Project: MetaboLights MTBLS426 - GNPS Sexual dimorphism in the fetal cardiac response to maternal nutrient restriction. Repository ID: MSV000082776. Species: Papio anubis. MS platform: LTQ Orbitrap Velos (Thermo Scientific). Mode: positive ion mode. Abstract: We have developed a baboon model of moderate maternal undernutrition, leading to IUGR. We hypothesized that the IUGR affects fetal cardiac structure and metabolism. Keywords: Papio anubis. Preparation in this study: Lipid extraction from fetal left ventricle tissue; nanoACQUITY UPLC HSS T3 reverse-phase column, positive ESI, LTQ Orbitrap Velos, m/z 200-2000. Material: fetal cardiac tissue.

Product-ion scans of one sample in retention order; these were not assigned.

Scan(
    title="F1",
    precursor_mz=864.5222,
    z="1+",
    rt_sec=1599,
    mz=[184.061,341.319,439.398,533.369,563.471,569.533,577.584,580.543,587.563,607.617,676.678,686.537,704.506,705.588,723.642,728.608,730.681,746.514,828.621,830.691,832.644,846.635],
    intensity=[193,633,706,128,792,202,361,147,110,124,172,353,443,123,689,108,120,207,174,139,180,999]
)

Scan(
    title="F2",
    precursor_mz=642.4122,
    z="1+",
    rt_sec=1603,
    mz=[145.074,147.045,163.085,187.032,205.163,279.154,364.290,392.383,402.206,501.399,624.508],
    intensity=[29,23,57,36,30,999,553,29,20,170,291]
)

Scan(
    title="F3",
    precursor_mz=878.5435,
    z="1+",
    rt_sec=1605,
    mz=[184.022,390.334,439.416,594.464,634.517,640.462,646.453,654.510,660.466,684.601,688.615,689.585,712.493,718.588,737.544,818.981,819.626,835.334,842.637,844.716,846.693,860.660],
    intensity=[183,102,74,921,80,999,168,133,113,61,48,45,51,76,188,72,253,70,79,115,135,879]
)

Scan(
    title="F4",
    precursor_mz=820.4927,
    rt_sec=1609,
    mz=[121.065,129.055,155.010,163.075,173.081,184.073,184.169,266.284,267.122,297.133,364.261],
    intensity=[34,53,23,24,70,999,31,100,27,28,131]
)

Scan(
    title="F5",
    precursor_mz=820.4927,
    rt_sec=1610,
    mz=[183.987,266.303,267.177,297.085,364.307,390.204,419.168,457.384,550.322,588.554,630.512,642.381,660.542,679.672,716.545,720.615,760.599,761.621,784.547,788.663,802.580,820.504],
    intensity=[166,124,86,113,988,105,106,175,92,123,132,116,123,274,140,95,87,220,108,238,999,85]
)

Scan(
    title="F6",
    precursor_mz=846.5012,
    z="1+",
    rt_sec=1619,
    mz=[184.040,390.366,457.441,606.494,644.526,656.474,661.810,674.586,686.541,687.815,700.428,705.539,728.516,758.714,786.481,787.650,792.684,796.666,810.644,812.797,814.756,828.667],
    intensity=[176,188,55,85,39,46,127,40,198,35,41,237,44,86,41,162,41,55,155,112,99,999]
)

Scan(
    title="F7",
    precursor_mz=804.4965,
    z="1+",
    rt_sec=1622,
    mz=[184.073,313.344,364.362,411.408,534.440,611.561,619.692,621.795,627.619,629.580,645.613,663.662,709.614,716.635,744.556,745.564,752.668,768.579,770.648,772.643,786.613,787.686],
    intensity=[180,203,187,207,164,85,168,94,156,108,283,250,93,157,102,723,97,289,525,111,999,84]
)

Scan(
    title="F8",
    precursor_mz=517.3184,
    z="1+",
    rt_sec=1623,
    mz=[191.009,211.200,297.246,305.257,318.212,325.912,341.333,375.794,385.420,391.458,443.456,448.972,457.408,458.885,473.688,476.338,476.948,482.444,491.079,499.443,500.298,501.472],
    intensity=[111,152,72,72,163,147,448,234,78,120,134,98,273,161,155,841,999,80,69,904,129,74]
)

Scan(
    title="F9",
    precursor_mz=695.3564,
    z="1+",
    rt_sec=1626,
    mz=[184.019,341.258,365.253,411.505,428.311,435.382,554.583,555.468,569.347,570.734,571.679,597.702,635.710,636.789,637.513,651.582,669.179,673.249,676.721,677.445,678.562,686.520],
    intensity=[548,274,242,394,228,299,300,204,305,331,289,345,374,861,760,381,221,322,729,999,347,909]
)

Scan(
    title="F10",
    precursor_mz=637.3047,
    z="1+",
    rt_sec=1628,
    mz=[315.053,337.043,353.231,363.240,393.109,413.123,449.193,469.227,496.487,503.109,525.261,581.308,619.436,629.039,629.665],
    intensity=[28,114,27,26,272,56,28,61,28,32,94,999,95,170,26]
)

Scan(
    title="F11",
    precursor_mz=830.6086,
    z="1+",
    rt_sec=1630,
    mz=[184.049,311.282,355.392,390.326,443.470,496.502,503.330,520.412,548.287,590.449,653.662,671.694,674.631,689.633,769.786,771.566,794.581,796.597,798.605,812.614,813.665],
    intensity=[123,744,39,26,60,22,21,23,32,35,25,64,39,156,40,52,121,75,30,686,999]
)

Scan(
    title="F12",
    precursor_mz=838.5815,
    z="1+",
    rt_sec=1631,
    mz=[184.027,568.534,650.607,653.685,655.691,688.599,697.728,704.682,720.715,738.513,750.739,772.752,779.669,786.742,788.755,794.727,795.607,802.725,804.773,806.698,820.677,821.354],
    intensity=[817,97,710,522,87,208,325,366,79,82,191,250,579,70,319,110,82,204,101,933,999,82]
)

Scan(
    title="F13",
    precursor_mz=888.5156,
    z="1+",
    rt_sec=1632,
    mz=[183.970,341.400,425.332,479.304,643.583,703.497,727.821,728.574,729.629,730.463,742.538,744.651,747.403,752.629,770.541,828.704,829.613,845.801,852.671,856.639,870.590,871.386],
    intensity=[72,179,136,71,86,128,73,97,77,73,111,92,241,97,236,90,244,122,275,107,999,75]
)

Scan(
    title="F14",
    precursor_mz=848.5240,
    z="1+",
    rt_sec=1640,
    mz=[184.002,325.150,341.312,392.334,457.326,533.527,563.451,571.584,676.569,686.618,688.517,694.541,704.568,707.602,730.661,780.713,794.666,798.679,812.734,814.617,816.704,830.652],
    intensity=[184,43,75,273,107,70,54,68,744,40,41,40,79,194,999,151,41,719,261,51,435,996]
)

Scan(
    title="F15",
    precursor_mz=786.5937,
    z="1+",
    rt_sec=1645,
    mz=[183.979,311.311,355.375,443.418,627.631,645.534,768.578,769.662],
    intensity=[177,730,22,40,25,66,99,999]
)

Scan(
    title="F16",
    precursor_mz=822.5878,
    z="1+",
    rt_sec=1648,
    mz=[184.019,650.609,681.594,704.655,754.804,756.789,763.677,772.691,786.768,790.794,804.702],
    intensity=[131,253,36,999,74,21,58,622,124,441,382]
)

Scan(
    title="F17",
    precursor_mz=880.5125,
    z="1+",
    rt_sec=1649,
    mz=[90.112,95.085,125.000,129.054,159.962,173.080,184.073,185.078,311.109,341.305,342.668,349.135,392.292,395.315,439.342,507.369,541.588,573.631,635.187,697.504,739.517,793.476],
    intensity=[27,43,37,68,25,101,999,55,32,241,26,27,32,61,105,92,24,25,27,45,55,57]
)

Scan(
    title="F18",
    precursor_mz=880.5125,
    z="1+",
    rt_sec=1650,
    mz=[341.390,392.454,439.423,507.461,521.411,579.515,594.434,596.420,612.451,623.546,648.567,662.712,695.700,702.504,720.530,739.693,793.798,821.696,830.663,844.638,848.714,862.637],
    intensity=[308,212,200,189,81,135,94,103,85,89,96,102,105,82,99,327,95,217,70,208,82,999]
)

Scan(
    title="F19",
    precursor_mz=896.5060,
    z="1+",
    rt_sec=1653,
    mz=[95.085,99.044,109.101,123.117,129.053,145.922,155.010,171.066,173.080,184.073,267.268,298.948,310.312,341.304,395.314,439.342,451.344,549.191,595.422,713.490,837.486,867.127],
    intensity=[43,86,47,46,31,23,59,25,91,421,50,26,63,554,117,999,25,24,33,116,45,23]
)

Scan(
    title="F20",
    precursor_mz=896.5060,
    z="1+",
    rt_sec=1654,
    mz=[341.405,439.430,451.363,477.435,485.449,562.563,580.351,595.539,626.494,655.585,706.618,724.515,736.616,755.658,778.653,836.758,837.611,846.671,860.582,862.804,864.698,878.604],
    intensity=[316,999,43,42,60,112,218,119,38,51,50,121,54,202,55,46,169,65,62,43,120,352]
)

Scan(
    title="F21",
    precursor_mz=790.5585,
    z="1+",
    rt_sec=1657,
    mz=[184.003,605.629,649.620,667.682,731.628,747.688,754.676,772.618,773.655],
    intensity=[163,999,53,25,53,40,27,931,41]
)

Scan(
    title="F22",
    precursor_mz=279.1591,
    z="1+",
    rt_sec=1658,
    mz=[109.079,119.121,148.976,153.169,163.084,167.127,189.197,195.079,205.015,209.894,217.123,233.237,235.254,250.036,261.258,262.261],
    intensity=[32,21,244,32,46,80,22,27,999,41,24,49,40,23,235,25]
)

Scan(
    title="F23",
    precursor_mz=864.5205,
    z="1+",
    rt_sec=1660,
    mz=[121.065,149.060,155.011,159.080,163.075,177.091,184.073,205.086,248.128,341.305,395.316,439.343,533.383,545.384,563.394,571.398],
    intensity=[23,24,25,24,44,20,999,25,29,201,49,29,70,40,127,26]
)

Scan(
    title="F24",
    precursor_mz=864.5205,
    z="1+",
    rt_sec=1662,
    mz=[184.012,341.282,464.328,533.447,545.507,559.509,563.443,571.550,577.459,656.544,668.483,674.393,676.645,682.462,686.557,704.498,705.579,723.568,746.452,828.653,832.763,846.629],
    intensity=[117,310,227,658,114,112,224,287,235,344,151,246,169,148,225,215,129,661,118,186,146,999]
)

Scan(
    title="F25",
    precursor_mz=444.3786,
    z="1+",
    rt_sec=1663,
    mz=[244.101,300.161,301.344,304.120,308.104,332.231,341.208,360.325,370.371,381.439,384.102,385.421,388.243,399.269,401.146,402.903,409.738,426.353,427.338,429.072,434.903,438.978],
    intensity=[161,212,145,133,126,138,156,169,297,211,380,214,326,211,224,252,466,999,955,534,192,155]
)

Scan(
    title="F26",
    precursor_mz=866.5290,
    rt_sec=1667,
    mz=[534.701,535.511,622.612,658.578,676.560,681.756,688.345,706.787,725.671,743.717,748.652,764.737,781.839,806.757,807.707,808.741,814.673,816.716,823.678,830.665,834.668,848.674],
    intensity=[120,121,67,71,130,143,71,83,274,137,93,71,72,82,264,107,118,74,136,146,268,999]
)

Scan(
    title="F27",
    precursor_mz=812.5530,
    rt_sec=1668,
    mz=[184.026,480.552,572.510,605.723,627.698,629.731,653.660,671.745,672.734,688.690,694.460,714.722,725.848,751.800,752.832,753.661,754.539,768.866,776.737,780.776,794.663,795.672],
    intensity=[300,45,65,22,146,25,64,412,29,29,26,28,39,41,70,327,51,33,263,36,999,74]
)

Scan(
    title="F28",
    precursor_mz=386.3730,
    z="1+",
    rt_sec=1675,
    mz=[110.131,164.194,196.194,202.195,232.218,238.255,241.963,245.253,252.267,274.292,303.303,313.288,323.342,327.379,330.341,341.337,343.017,344.398,358.403,368.404,369.436,377.949],
    intensity=[117,76,107,140,93,100,117,120,138,73,119,84,119,750,83,199,177,973,73,999,601,356]
)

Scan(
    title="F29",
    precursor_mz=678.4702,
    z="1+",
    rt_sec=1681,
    mz=[184.010,493.464,537.587,580.583,622.459,634.544,646.498,660.694,661.619],
    intensity=[999,24,38,34,22,26,25,116,111]
)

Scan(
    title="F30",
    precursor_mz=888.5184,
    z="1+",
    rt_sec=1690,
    mz=[341.337,425.370,599.495,611.526,625.471,629.654,637.630,643.539,722.638,729.664,734.524,740.654,747.591,748.679,752.560,760.513,770.585,778.574,784.526,829.572,852.640,870.618],
    intensity=[170,122,352,58,93,99,161,206,134,81,177,102,462,70,119,114,105,61,71,77,106,999]
)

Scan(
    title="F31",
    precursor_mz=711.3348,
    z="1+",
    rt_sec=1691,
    mz=[184.024,265.211,565.154,567.335,569.536,570.505,585.798,588.643,593.508,594.504,611.097,612.981,613.767,641.901,651.536,652.540,653.536,667.776,668.594,679.893,693.555,694.503],
    intensity=[721,111,168,101,198,197,237,117,116,177,311,164,125,106,216,252,374,197,296,134,999,235]
)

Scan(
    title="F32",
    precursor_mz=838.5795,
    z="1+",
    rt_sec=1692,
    mz=[183.982,650.544,652.671,653.650,679.645,688.546,697.634,704.624,706.628,750.699,754.750,772.692,779.620,786.609,788.638,794.700,795.715,802.739,804.588,806.643,820.634,821.594],
    intensity=[616,565,35,499,100,303,606,44,94,199,66,124,608,52,214,44,87,130,99,399,999,37]
)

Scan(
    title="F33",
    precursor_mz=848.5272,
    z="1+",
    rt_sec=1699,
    mz=[183.961,294.309,297.143,341.352,392.331,439.318,457.289,564.413,580.201,610.478,663.680,676.467,688.493,707.615,730.548,780.611,789.658,798.740,812.699,814.415,816.644,830.583],
    intensity=[174,75,59,79,649,64,134,107,54,54,61,505,68,250,819,130,51,659,248,51,339,999]
)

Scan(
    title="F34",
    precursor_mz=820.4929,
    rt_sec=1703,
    mz=[184.058,364.400,457.420,480.447,550.468,582.501,608.624,635.744,650.772,660.608,679.644,696.889,716.742,736.780,761.632,770.777,777.228,784.682,786.731,788.719,802.643,811.146],
    intensity=[125,552,114,49,111,85,80,110,68,43,123,55,47,41,119,46,56,85,40,92,999,41]
)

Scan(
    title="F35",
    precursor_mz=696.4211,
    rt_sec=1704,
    mz=[258.188,263.158,341.387,356.178,412.271,430.214,490.483,511.532,547.526,555.565,556.652,573.522,598.530,599.507,609.450,616.614,636.403,637.456,653.316,664.435,678.392,679.489],
    intensity=[106,139,170,142,613,999,68,75,763,168,82,96,982,169,73,109,141,111,199,88,450,444]
)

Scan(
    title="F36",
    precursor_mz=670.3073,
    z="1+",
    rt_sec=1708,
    mz=[184.160,283.293,305.357,306.244,365.188,384.301,402.267,442.336,485.406,529.411,544.386,611.350,614.445,624.530,627.581,632.137,634.727,636.812,638.495,652.462,653.362,654.289],
    intensity=[105,47,38,64,42,45,46,54,61,220,67,139,55,35,72,42,46,58,88,500,999,35]
)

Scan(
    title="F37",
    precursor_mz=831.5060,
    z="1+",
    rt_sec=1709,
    mz=[184.033,341.306,392.361,573.485,591.510,655.594,657.654,673.629,676.608,691.596,696.496,709.580,714.525,744.625,773.561,778.719,780.715,789.584,796.583,798.629,814.622,815.623],
    intensity=[92,197,54,540,235,107,56,307,38,559,154,32,174,95,91,78,72,53,253,317,999,54]
)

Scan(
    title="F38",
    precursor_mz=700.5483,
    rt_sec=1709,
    mz=[133.086,134.090,177.111,184.073,311.294,312.298,313.301,517.385,559.394,641.379],
    intensity=[122,40,35,271,797,999,606,45,24,36]
)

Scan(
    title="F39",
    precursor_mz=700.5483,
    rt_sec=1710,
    mz=[184.156,311.295,312.328,313.315,559.439,577.594,641.498,655.609,668.576,682.489,683.602],
    intensity=[29,186,215,166,73,23,83,32,87,136,999]
)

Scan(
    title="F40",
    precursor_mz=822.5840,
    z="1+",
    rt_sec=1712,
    mz=[183.990,365.360,366.292,412.349,493.574,512.387,540.452,549.389,582.448,634.562,637.712,650.517,672.545,681.588,704.609,724.785,754.796,763.651,772.587,786.733,790.673,804.618],
    intensity=[424,97,68,104,70,83,261,77,82,145,170,999,113,378,527,78,245,141,685,170,560,989]
)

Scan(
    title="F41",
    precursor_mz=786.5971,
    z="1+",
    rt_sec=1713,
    mz=[183.993,185.033,313.310,447.803,546.331,548.354,601.686,603.468,627.360,645.552,662.437,663.839,694.398,701.553,727.634,728.650,743.546,750.651,754.566,768.688,769.612],
    intensity=[999,26,26,23,32,20,104,34,85,224,26,26,22,28,62,22,36,32,49,328,104]
)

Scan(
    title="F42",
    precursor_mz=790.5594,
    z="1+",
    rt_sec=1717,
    mz=[184.062,550.352,605.652,649.542,650.516,680.632,683.238,690.598,731.605,747.603,754.636,772.672],
    intensity=[177,29,999,104,27,23,29,32,49,38,42,550]
)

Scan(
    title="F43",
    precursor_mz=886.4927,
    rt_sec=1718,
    mz=[585.490,599.533,678.547,679.544,686.502,690.422,696.465,697.601,701.723,704.517,708.500,722.564,726.542,740.458,745.746,763.615,827.633,843.551,850.628,852.571,854.525,868.728],
    intensity=[130,133,486,137,124,780,745,252,221,156,460,150,999,716,270,207,838,763,172,153,169,586]
)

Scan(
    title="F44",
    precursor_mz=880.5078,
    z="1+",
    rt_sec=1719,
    mz=[341.368,392.429,439.528,485.575,507.502,562.334,582.426,595.628,720.538,721.680,728.439,739.630,793.696,820.976,821.667,830.855,837.682,844.790,846.769,848.689,862.129,862.793],
    intensity=[387,549,415,93,88,93,111,72,125,115,89,276,230,71,444,72,182,241,80,174,105,999]
)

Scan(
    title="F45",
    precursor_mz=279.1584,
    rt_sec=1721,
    mz=[82.027,99.913,123.142,127.016,149.041,161.090,163.211,169.035,191.237,193.211,195.083,205.095,209.214,234.176,235.210,236.112,237.153,238.010,243.202,261.217],
    intensity=[28,21,42,26,409,40,20,49,91,51,67,999,28,45,37,52,49,30,50,388]
)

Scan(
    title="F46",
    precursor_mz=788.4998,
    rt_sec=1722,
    mz=[184.009,266.331,296.137,364.306,389.387,407.310,416.241,425.414,530.402,548.328,603.695,611.725,629.596,647.649,665.728,729.503,730.629,736.664,752.678,754.575,770.656,771.521],
    intensity=[845,57,107,597,132,267,109,131,107,158,652,48,55,259,49,266,59,85,144,323,999,56]
)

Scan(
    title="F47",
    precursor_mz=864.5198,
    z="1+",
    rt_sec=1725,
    mz=[341.289,439.392,533.453,545.454,559.588,563.481,571.494,577.493,656.513,657.591,668.463,674.481,675.549,682.509,686.475,694.478,704.535,712.629,718.469,723.567,794.549,846.587],
    intensity=[395,161,815,214,168,313,535,361,427,103,334,289,114,151,208,281,281,110,120,656,96,999]
)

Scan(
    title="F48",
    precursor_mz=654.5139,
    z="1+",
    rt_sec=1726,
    mz=[311.358,312.354,638.576],
    intensity=[219,285,999]
)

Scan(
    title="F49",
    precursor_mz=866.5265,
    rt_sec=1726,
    mz=[155.011,163.075,164.079,184.073,185.076,186.077,341.305,342.309,343.311,395.315,396.318,397.323,533.381,534.385,535.390,547.392,564.396,565.400,573.404,745.440,778.518,807.443],
    intensity=[31,35,32,999,69,30,188,162,63,47,40,41,32,54,78,41,72,118,55,57,31,83]
)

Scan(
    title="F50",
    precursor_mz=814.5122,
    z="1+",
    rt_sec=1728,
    mz=[184.003,291.340,341.419,390.396,573.728,574.479,591.521,629.665,655.702,673.622,674.603,714.642,754.584,755.601,756.654,770.640,771.674,778.764,795.732,796.649,797.521],
    intensity=[130,25,34,20,31,20,45,180,105,999,74,88,47,86,28,74,43,98,61,754,28]
)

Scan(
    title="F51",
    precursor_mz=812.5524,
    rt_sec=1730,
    mz=[184.028,364.369,572.330,605.723,627.673,629.668,653.649,671.617,688.755,689.707,712.736,725.683,735.709,752.704,753.643,754.697,768.692,769.637,776.732,780.625,794.660,795.590],
    intensity=[400,26,73,33,160,29,80,353,36,47,49,34,27,56,607,43,30,51,144,28,999,87]
)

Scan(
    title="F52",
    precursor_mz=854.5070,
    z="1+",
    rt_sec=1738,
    mz=[104.107,120.966,125.000,164.008,184.073,341.306,345.204,439.110,443.252,584.162,592.013,607.396,625.406,643.416,670.578,671.480,679.490,695.487,713.491,723.383,748.421],
    intensity=[27,57,54,54,999,47,29,24,80,23,20,48,843,129,22,60,22,84,102,351,23]
)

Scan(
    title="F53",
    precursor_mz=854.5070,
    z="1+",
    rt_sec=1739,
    mz=[184.087,613.485,677.715,693.554,695.658,713.608,723.465,730.606,731.697,736.582,748.614,766.499,793.547,794.888,795.702,810.970,811.609,818.612,820.749,822.640,836.645,837.568],
    intensity=[76,106,61,77,151,378,61,75,217,65,269,147,227,89,256,119,676,283,88,69,999,62]
)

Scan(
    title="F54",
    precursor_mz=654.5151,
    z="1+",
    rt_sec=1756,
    mz=[311.337,388.266,390.444,443.507,513.588,561.735,588.509,590.559,594.678,595.519,596.564,598.427,636.479,637.627,643.753],
    intensity=[453,37,24,28,47,22,22,28,22,26,21,33,130,999,21]
)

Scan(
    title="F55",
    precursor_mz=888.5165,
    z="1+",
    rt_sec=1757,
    mz=[341.400,425.371,465.507,599.606,604.558,643.515,650.597,672.702,680.291,722.675,728.546,742.666,747.602,748.579,770.639,800.783,828.598,829.763,852.682,854.699,856.636,870.734],
    intensity=[260,144,83,109,161,112,119,79,97,99,79,91,420,90,132,77,111,111,155,115,142,999]
)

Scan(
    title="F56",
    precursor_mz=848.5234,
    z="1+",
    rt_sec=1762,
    mz=[184.099,341.409,390.316,392.363,448.446,571.530,658.596,670.650,676.682,688.536,689.727,694.609,702.774,704.604,707.672,730.606,732.683,789.783,798.652,812.709,816.700,830.660],
    intensity=[123,112,77,656,116,102,128,84,347,475,82,100,76,133,437,192,77,108,324,221,168,999]
)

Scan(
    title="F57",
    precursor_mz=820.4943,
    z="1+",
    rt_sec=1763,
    mz=[184.125,201.015,266.203,296.124,314.128,324.123,342.103,364.271,417.451,438.224,457.415,518.420,536.437,580.309,582.400,635.576,679.704,761.671,777.641,784.615,788.627,802.565],
    intensity=[35,31,67,46,44,24,51,999,37,25,43,38,90,38,144,84,122,74,34,71,27,534]
)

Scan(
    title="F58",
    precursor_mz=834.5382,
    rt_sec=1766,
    mz=[184.027,342.392,574.516,575.498,593.636,649.675,657.689,675.671,678.516,693.570,715.543,716.600,732.395,747.595,773.579,775.596,782.697,791.613,798.659,800.608,802.644,816.581],
    intensity=[131,105,200,266,225,139,96,208,94,469,89,203,188,338,93,968,148,181,311,580,87,999]
)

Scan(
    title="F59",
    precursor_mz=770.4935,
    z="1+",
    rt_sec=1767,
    mz=[183.974,284.304,315.224,364.324,389.318,407.295,420.322,469.261,487.290,530.426,585.610,627.679,629.626,672.336,711.459,726.703,727.647,734.691,738.676,752.606,753.777,761.097],
    intensity=[363,42,48,465,169,753,54,52,61,64,71,82,867,70,121,76,117,186,69,999,117,49]
)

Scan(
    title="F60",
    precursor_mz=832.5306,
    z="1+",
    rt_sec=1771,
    mz=[184.027,341.374,392.358,573.535,591.570,647.766,655.766,657.650,673.671,678.615,691.677,696.681,714.554,771.741,773.664,778.696,780.640,796.703,798.625,800.649,814.648,815.664],
    intensity=[122,222,80,975,375,51,118,107,427,58,472,153,327,57,56,56,163,399,892,95,999,43]
)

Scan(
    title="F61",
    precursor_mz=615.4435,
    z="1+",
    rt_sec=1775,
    mz=[185.153,207.979,231.967,341.376,342.357,343.396,349.329,396.450,440.330,447.330,448.525,455.482,469.157,502.757,530.416,541.497,545.152,557.577,596.775,597.542,598.593,606.517],
    intensity=[73,115,82,466,999,188,123,53,57,128,624,58,75,69,79,81,62,202,105,227,278,102]
)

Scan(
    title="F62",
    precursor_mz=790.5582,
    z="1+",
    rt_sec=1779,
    mz=[183.991,605.675,649.573,650.635,660.646,690.605,731.624,747.646,754.681,756.762,772.671,773.694],
    intensity=[208,999,83,94,22,140,31,30,68,25,669,27]
)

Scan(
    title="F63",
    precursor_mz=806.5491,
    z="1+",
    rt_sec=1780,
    mz=[184.005,466.414,516.504,534.422,566.449,623.632,634.615,650.556,662.660,665.634,676.670,688.610,706.616,747.704,748.707,756.703,770.889,771.792,772.681,774.698,788.100,788.706],
    intensity=[707,195,113,92,53,56,100,269,121,105,56,403,391,347,54,188,127,284,713,245,57,999]
)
